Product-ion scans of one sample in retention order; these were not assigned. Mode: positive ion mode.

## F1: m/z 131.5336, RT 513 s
79.000	10
79.019	8
88.005	100
97.010	18
99.004	6
100.014	4
111.021	5
115.964	14
116.972	2
122.019	20

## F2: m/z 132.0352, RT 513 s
56.966	3
79.000	13
79.019	13
79.997	7
80.993	4
86.097	4
88.005	100
89.003	76
97.010	16
98.008	6
99.004	15
100.014	10
101.919	3
115.964	14
116.972	6
117.960	8
122.020	41

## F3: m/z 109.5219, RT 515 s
68.994	2
72.938	2
77.002	2
77.999	73
86.007	3
87.005	100

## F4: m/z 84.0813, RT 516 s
56.050	87
84.081	100

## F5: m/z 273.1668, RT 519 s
60.063	1
113.964	1
129.014	1
185.192	1
196.910	1
199.145	1
204.928	2
205.935	1
208.913	1
208.954	1
218.973	1
221.931	6
222.938	2
231.084	2
231.930	2
239.219	1
245.044	4
249.926	10
273.167	100

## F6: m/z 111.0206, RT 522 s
56.965	3
79.000	13
79.019	5
88.005	100
97.010	12

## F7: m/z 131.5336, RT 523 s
79.000	14
79.018	9
80.993	3
88.005	100
97.010	10
99.004	5
100.014	3
104.009	2
115.964	12
116.972	3
122.019	17

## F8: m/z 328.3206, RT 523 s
85.920	6
98.898	6
120.108	7
121.937	7
131.070	7
173.031	7
177.091	6
189.867	6
221.145	10
263.905	100
281.915	13
286.921	22

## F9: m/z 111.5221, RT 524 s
55.069	2
56.966	2
60.045	4
74.976	2
79.000	29
79.019	7
79.997	13
80.035	5
88.005	100
89.003	65
97.010	18
97.893	2
98.008	11

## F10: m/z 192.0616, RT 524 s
68.983	2
82.014	7
86.993	5
96.996	4
100.025	9
110.009	34
123.965	7
128.020	100
146.030	10
151.025	2
151.035	9
168.940	3
169.035	6
169.052	3

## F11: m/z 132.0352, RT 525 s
63.046	2
79.000	13
79.018	8
79.997	9
80.993	4
88.005	100
89.003	53
97.010	11
97.063	3
98.008	16
99.004	17
100.014	5
104.009	3
108.892	2
115.964	10
116.972	5
117.960	7
122.019	40

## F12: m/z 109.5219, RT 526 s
72.938	2
77.002	3
77.999	69
86.007	3
87.005	100

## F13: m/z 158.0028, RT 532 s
74.938	6
78.998	11
81.010	2
85.065	3
85.868	2
97.008	15
101.956	2
102.092	2
106.992	68
115.964	12
116.962	2
116.968	7
125.003	100
130.008	3
148.019	3
158.003	5

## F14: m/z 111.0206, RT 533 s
56.965	3
60.045	3
77.999	2
79.000	15
79.018	5
88.005	100
97.010	14

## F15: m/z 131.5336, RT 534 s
79.000	14
79.018	8
88.005	100
97.010	16
99.004	3
100.014	3
111.021	3
115.964	10
122.019	17

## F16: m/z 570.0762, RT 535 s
85.029	4
109.029	3
127.039	4
159.029	3
303.050	100
304.053	9
340.996	7
359.007	21
377.018	36
378.022	4
395.028	3
401.017	3
419.027	2
503.049	17
504.052	3
521.061	4
527.050	7
545.060	3

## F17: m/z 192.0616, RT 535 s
78.985	3
82.014	8
86.993	3
96.996	3
100.025	5
110.009	28
113.964	2
116.057	2
123.965	7
128.020	100
146.030	12
150.022	3
151.035	11
165.978	2
166.987	2
168.940	3
169.035	6

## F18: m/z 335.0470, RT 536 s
85.029	7
98.976	24
116.986	11
158.997	16
170.996	5
174.008	6
177.007	7
201.007	17
206.835	7
217.836	13
219.018	18
237.028	5
245.045	17
250.194	6
261.029	7
273.039	100
280.024	24
301.035	64
302.040	11
303.051	27

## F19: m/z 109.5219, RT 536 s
77.999	77
86.007	3
87.005	100
89.009	3

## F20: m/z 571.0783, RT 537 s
127.000	2
167.032	6
185.042	7
209.042	3
227.053	23
271.042	59
303.050	4
324.024	55
325.032	100
333.019	5
343.031	4
357.019	3
361.015	4
361.040	14
385.041	7
403.051	4
427.053	3
439.052	3
451.050	4
487.084	23
511.087	3
529.096	66

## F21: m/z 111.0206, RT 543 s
56.965	4
60.045	2
79.000	15
79.018	5
88.005	100
97.010	14

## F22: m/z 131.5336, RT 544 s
60.045	2
79.000	20
79.018	7
80.993	3
88.005	100
89.940	3
97.010	13
99.004	5
100.014	3
111.021	4
115.964	14
116.972	3
122.020	15

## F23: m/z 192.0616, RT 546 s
68.983	5
82.014	7
86.993	4
100.025	9
110.009	35
113.964	3
123.965	6
128.020	100
146.030	12
148.977	3
151.036	12
166.987	2
168.940	3
169.035	5

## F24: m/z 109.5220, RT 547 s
68.994	2
72.938	2
74.998	4
77.002	2
77.999	72
86.007	3
87.005	100

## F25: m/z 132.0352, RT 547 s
79.000	11
79.018	5
79.997	8
88.005	100
89.003	68
91.009	3
97.010	15
98.008	10
99.004	9
100.015	4
111.021	4
112.018	6
115.964	8
116.972	3
117.960	6
118.967	3
122.019	29

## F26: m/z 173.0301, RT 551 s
80.993	3
99.004	4
104.009	7
122.020	35
128.951	2
130.967	3
132.004	32
148.977	3
149.981	2
150.014	100
173.030	6

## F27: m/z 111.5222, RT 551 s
56.902	4
56.965	5
60.045	3
79.000	26
79.019	6
79.997	21
88.005	100
89.002	70
97.010	10
98.008	11

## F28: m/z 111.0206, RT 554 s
56.965	3
60.045	2
79.000	13
79.018	4
88.005	100
97.010	15

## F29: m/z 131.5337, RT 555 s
70.013	3
79.000	12
79.018	5
88.005	100
97.010	14
99.004	3
100.014	4
111.021	3
115.965	13
116.972	2
122.020	12

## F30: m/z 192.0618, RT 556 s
68.983	4
82.014	8
86.993	4
100.025	6
110.009	36
123.965	7
128.020	100
140.031	3
146.030	12
148.977	3
151.035	10
166.988	3
168.940	3
169.035	6

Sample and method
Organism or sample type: Gossypium
MS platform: Q Exactive
Preparation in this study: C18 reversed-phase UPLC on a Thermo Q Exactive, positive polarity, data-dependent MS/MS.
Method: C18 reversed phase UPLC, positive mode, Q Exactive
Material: cotton leaves
Dataset: Massive Cotton pos gutcontent faeces
